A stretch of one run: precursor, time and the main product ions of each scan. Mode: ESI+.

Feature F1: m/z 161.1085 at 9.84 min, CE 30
114.097(34)
115.103(100)
161.109(47)

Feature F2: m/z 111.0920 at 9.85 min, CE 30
70.065(22)
111.092(100)

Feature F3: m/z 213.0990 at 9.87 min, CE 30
110.072(100)
122.072(10)
138.066(4)
141.001(5)
150.067(7)
156.077(63)
167.093(20)
178.062(12)
195.088(28)
213.099(52)

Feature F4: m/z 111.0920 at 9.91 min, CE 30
70.065(22)
111.092(100)

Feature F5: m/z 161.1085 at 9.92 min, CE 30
114.097(33)
115.103(100)
161.109(46)

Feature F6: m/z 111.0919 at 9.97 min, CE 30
70.065(21)
111.092(100)

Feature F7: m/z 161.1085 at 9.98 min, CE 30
99.086(4)
114.097(32)
115.103(100)
161.109(45)

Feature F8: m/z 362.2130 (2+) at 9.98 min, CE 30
74.060(83)
84.081(80)
110.072(30)
119.082(52)
129.103(100)
156.077(54)
230.114(35)
235.120(39)
253.130(66)
494.309(30)

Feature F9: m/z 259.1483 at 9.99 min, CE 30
84.044(46)
97.029(40)
198.999(100)
203.764(39)

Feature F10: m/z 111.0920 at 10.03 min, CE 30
70.065(23)
111.092(100)

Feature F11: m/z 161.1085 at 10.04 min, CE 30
96.053(4)
99.086(4)
114.097(34)
115.103(100)
161.109(43)

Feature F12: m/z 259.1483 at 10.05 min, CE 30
62.977(46)
70.066(59)
76.002(55)
84.045(80)
87.056(63)
143.053(49)
143.066(51)
200.176(100)
211.072(88)

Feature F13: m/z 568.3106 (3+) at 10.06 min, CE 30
155.082(27)
226.119(41)
568.319(100)
613.844(39)
662.371(41)
662.869(29)
710.899(35)
711.398(25)
739.406(90)
739.908(73)

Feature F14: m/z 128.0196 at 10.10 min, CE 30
55.014(14)
57.936(14)
82.065(37)
118.035(100)
128.018(18)

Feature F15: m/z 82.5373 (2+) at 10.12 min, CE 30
55.055(14)
56.050(11)
65.773(8)
70.841(8)
71.029(100)
76.778(9)
80.034(37)
100.024(12)
139.605(8)

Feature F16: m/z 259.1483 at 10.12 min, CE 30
60.743(45)
85.164(50)
141.371(62)
200.741(100)

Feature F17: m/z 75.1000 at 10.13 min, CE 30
75.100(100)

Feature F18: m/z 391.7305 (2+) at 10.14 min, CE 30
70.065(11)
87.055(4)
102.055(4)
116.071(4)
149.024(6)
270.188(13)
343.204(5)
383.217(6)
391.731(100)
522.341(6)

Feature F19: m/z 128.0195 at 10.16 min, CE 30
77.020(71)
82.066(84)
118.035(100)
124.974(69)

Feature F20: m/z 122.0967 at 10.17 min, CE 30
79.054(1)
122.097(100)

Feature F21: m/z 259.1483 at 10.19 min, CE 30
82.960(100)
97.028(85)
120.884(86)
191.953(100)
207.205(85)

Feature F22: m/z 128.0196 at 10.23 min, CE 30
51.924(73)
67.975(82)
82.065(100)

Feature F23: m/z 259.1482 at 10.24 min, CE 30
51.672(18)
57.578(20)
85.631(17)
85.638(18)
91.732(20)
97.029(26)
105.546(18)
191.933(19)
196.546(45)
196.568(100)

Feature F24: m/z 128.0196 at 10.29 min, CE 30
82.065(100)
122.119(62)

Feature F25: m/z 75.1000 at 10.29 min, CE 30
75.100(100)

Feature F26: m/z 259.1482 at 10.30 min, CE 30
74.587(85)
75.996(95)
104.471(95)
111.622(97)
208.989(100)

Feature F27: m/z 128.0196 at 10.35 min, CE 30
90.538(100)

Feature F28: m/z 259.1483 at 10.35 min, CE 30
55.993(100)
80.014(79)
110.044(84)
152.809(87)
156.169(95)
168.813(91)

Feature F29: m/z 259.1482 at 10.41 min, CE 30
51.879(90)
59.875(93)
63.309(77)
73.302(82)
115.678(86)
126.149(100)
130.049(84)
230.044(85)

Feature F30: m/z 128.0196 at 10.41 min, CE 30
60.087(100)
98.931(89)
106.104(93)

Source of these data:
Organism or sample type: Homo sapiens
Mass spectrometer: Thermo Q Exactive Plus Orbitrap
Run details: time: time point 13; method: HILIC, positive mode; material: jejunum lumen supernatant; factor: Time point 13
Dataset: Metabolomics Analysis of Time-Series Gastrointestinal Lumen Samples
